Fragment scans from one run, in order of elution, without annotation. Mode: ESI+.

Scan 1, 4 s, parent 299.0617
(285.028, 100), (220.748, 50), (91.058, 31), (299.063, 21), (283.048, 19), (174.157, 18), (287.233, 16), (98.113, 15).

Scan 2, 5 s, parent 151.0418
(151.041, 100), (93.055, 42), (81.070, 36), (95.086, 34), (73.047, 29), (91.058, 26), (100.936, 21), (95.033, 19), (77.024, 19), (109.065, 17), (75.044, 14), (53.083, 14).

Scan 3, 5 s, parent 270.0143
(267.999, 100), (219.859, 79), (91.058, 54).

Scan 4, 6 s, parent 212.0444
(212.047, 100), (88.896, 40), (78.002, 36), (126.155, 36).

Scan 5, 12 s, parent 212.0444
(212.045, 100), (116.173, 40), (167.697, 35), (85.123, 32).

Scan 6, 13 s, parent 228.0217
(224.266, 100), (57.071, 96), (202.928, 75).

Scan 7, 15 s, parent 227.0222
(225.044, 100), (58.791, 84), (155.434, 83), (59.894, 77), (185.340, 75).

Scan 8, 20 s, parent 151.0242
(151.025, 100), (109.065, 64), (117.966, 56), (95.086, 56), (105.070, 54), (97.064, 52), (107.086, 50), (81.070, 50), (111.079, 50), (67.055, 46), (124.087, 41), (109.102, 40), (116.967, 37), (93.070, 29), (70.066, 29), (93.055, 28), (99.957, 26), (96.082, 23).

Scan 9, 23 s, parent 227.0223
(227.021, 100), (210.991, 14), (90.977, 12).

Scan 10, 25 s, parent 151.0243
(151.024, 100), (95.086, 56), (109.102, 40), (95.050, 39), (81.070, 38), (117.966, 36), (109.065, 35), (79.055, 27), (105.070, 22), (67.055, 19), (128.019, 18), (93.054, 17).

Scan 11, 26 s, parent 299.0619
(299.062, 100), (283.030, 26), (285.029, 15), (73.047, 7), (118.955, 6).

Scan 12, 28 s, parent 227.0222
(227.022, 100), (210.990, 13), (120.943, 10), (97.101, 9), (72.045, 7), (83.085, 7).

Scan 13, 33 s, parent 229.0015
(229.001, 100), (224.262, 6), (210.991, 5).

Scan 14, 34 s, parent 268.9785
(268.978, 100), (266.999, 2), (139.913, 2), (121.915, 1).

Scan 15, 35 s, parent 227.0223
(227.022, 100), (210.991, 16), (57.249, 7), (97.552, 6), (87.156, 6), (100.558, 6).

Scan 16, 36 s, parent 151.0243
(151.024, 100), (95.086, 42), (105.070, 34), (117.966, 33), (109.065, 30), (95.049, 24), (123.117, 23), (131.953, 22), (81.071, 22), (67.055, 21), (123.081, 21), (107.085, 20), (81.946, 18), (73.047, 18), (110.952, 17), (116.967, 17).

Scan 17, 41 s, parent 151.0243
(151.024, 100), (81.070, 44), (117.967, 30), (95.086, 28), (95.860, 16), (95.050, 15).

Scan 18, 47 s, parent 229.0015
(229.000, 100), (200.918, 8), (225.021, 7), (210.990, 6), (148.962, 6).

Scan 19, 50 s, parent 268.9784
(268.978, 100), (132.987, 9), (238.256, 6).

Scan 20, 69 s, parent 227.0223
(227.022, 100), (181.134, 33), (210.991, 17), (220.255, 14), (116.071, 10).

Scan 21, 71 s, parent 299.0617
(299.062, 100), (283.031, 21), (196.992, 17), (136.062, 13), (285.030, 11), (219.915, 10), (219.939, 9), (266.999, 9), (73.048, 8), (84.045, 8), (281.052, 7), (257.080, 6), (148.047, 6).

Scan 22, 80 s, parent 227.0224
(210.991, 100), (84.081, 72), (69.070, 60), (212.236, 51), (86.097, 44), (93.112, 44).

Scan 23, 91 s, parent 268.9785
(268.978, 100), (137.065, 7), (136.061, 6), (199.182, 2), (55.890, 2).

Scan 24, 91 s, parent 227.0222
(227.018, 100), (69.071, 13), (86.097, 12), (147.133, 8).

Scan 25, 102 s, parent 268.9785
(268.978, 100), (266.998, 2), (161.856, 2), (117.909, 2), (73.047, 2).

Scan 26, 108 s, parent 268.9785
(268.978, 100), (136.062, 4), (224.293, 3), (229.681, 3), (199.638, 2), (79.143, 2), (106.575, 2), (158.769, 2), (124.718, 2), (153.503, 2), (59.914, 2), (57.215, 2), (50.316, 2).

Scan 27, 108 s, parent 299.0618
(299.061, 100), (283.028, 13), (268.998, 10), (285.028, 9), (91.058, 7).

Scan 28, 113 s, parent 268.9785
(268.978, 100), (222.509, 3), (254.962, 3), (66.615, 2), (137.066, 2), (185.504, 2), (80.721, 2), (111.837, 2), (165.537, 2), (112.792, 2), (101.671, 2), (102.168, 2), (77.411, 2), (114.773, 2), (172.530, 2), (83.175, 2), (151.382, 2), (89.647, 2).

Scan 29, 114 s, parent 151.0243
(151.024, 100), (73.047, 68), (91.058, 64), (95.086, 36), (117.966, 33), (123.082, 31), (81.070, 27), (61.011, 26), (107.086, 23), (133.103, 21), (140.983, 21), (109.065, 19), (67.055, 19).

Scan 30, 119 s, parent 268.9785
(268.978, 100), (267.000, 3), (137.066, 3), (170.892, 2).

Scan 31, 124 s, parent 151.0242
(151.024, 100), (91.058, 21), (73.047, 14), (95.086, 12), (75.027, 10), (109.065, 9), (123.081, 8), (93.037, 7), (117.967, 7), (67.054, 6), (126.982, 6), (69.951, 6), (71.927, 6).

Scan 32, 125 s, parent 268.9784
(268.978, 100), (222.490, 4), (114.765, 2), (117.197, 2), (61.732, 2), (52.953, 2), (94.315, 2), (78.930, 2), (169.464, 2), (76.442, 2), (141.567, 2), (83.443, 2), (103.767, 2).

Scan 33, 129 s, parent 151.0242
(151.024, 100), (91.058, 31), (95.086, 29), (117.966, 20), (73.047, 16), (67.055, 16), (81.070, 16), (109.065, 15), (133.101, 11), (83.102, 10).

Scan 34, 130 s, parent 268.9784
(268.978, 100), (267.002, 3), (222.503, 3), (106.288, 2), (78.564, 2), (85.825, 2), (135.117, 2), (80.697, 2).

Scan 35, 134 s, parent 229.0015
(229.001, 100), (186.953, 8), (129.171, 5), (88.069, 5), (109.913, 5).

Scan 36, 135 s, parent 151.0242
(151.024, 100), (73.048, 34), (91.058, 31), (109.065, 24), (81.070, 21), (128.019, 17), (123.080, 17), (98.984, 14), (118.877, 13).

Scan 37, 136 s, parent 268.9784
(268.978, 100), (266.999, 2), (117.120, 2), (223.224, 2).

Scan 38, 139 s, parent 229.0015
(229.001, 100), (221.298, 11), (102.491, 5).

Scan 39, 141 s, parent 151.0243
(151.024, 100), (95.086, 40), (91.058, 38), (109.101, 30), (109.065, 23), (123.080, 21), (73.047, 21), (116.967, 19), (117.966, 18), (128.020, 18), (75.026, 17).

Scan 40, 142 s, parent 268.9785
(268.978, 100), (254.963, 3), (149.136, 2).

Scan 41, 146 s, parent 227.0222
(227.022, 100), (210.991, 17), (86.097, 16), (83.086, 13), (224.265, 12), (216.893, 9), (203.937, 8), (221.902, 7), (149.810, 7).

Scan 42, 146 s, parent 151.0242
(151.024, 100), (123.080, 39), (73.048, 38), (109.065, 35), (95.086, 34), (117.966, 33), (91.058, 29), (81.070, 26), (128.019, 26), (93.038, 25), (61.011, 20), (113.839, 19), (141.057, 19).

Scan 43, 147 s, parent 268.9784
(268.978, 100), (127.049, 2), (127.854, 2), (57.071, 2).

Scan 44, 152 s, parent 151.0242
(151.024, 100), (91.058, 37), (73.048, 33), (109.065, 23), (140.982, 21), (81.071, 20), (92.965, 20), (52.025, 20), (95.086, 19).

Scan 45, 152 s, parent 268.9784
(268.978, 100), (220.222, 4), (253.953, 2), (74.648, 2), (119.301, 2), (98.494, 2).

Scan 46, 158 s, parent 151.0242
(151.025, 100), (81.071, 30), (123.081, 30), (128.020, 27), (91.058, 26), (135.973, 21), (62.960, 20), (131.954, 19), (130.052, 18).

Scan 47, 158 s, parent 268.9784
(268.978, 100), (267.000, 4), (224.269, 2), (80.912, 2).

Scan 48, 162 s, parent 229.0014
(229.001, 100), (186.954, 10), (224.270, 9).

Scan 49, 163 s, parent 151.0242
(151.024, 100), (81.070, 49), (117.966, 40), (91.058, 33), (95.086, 25), (109.102, 18), (64.913, 17), (109.065, 17), (62.924, 15).

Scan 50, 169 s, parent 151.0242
(151.024, 100), (117.966, 39), (73.047, 34), (95.086, 32), (81.070, 32), (109.065, 29), (128.019, 25), (122.984, 23), (91.058, 23), (86.948, 20), (67.055, 20), (109.102, 19).

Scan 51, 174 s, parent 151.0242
(151.024, 100), (117.966, 24), (109.065, 24), (95.085, 21), (128.018, 21), (81.070, 18), (67.055, 17), (91.058, 17), (79.055, 17), (59.914, 13).

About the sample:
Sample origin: Synechococcus elongatus PCC 6301
Instrument: Q Exactive HF
Preparation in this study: Shaking flask cultures centrifuged; supernatant extracted by SPE, cell pellet extracted with 80% methanol; Q Exactive HF non-targeted LC-MS/MS.
Sample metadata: setting: shaking flask culture; extract: 80% methanol; material: cell pellet
Title: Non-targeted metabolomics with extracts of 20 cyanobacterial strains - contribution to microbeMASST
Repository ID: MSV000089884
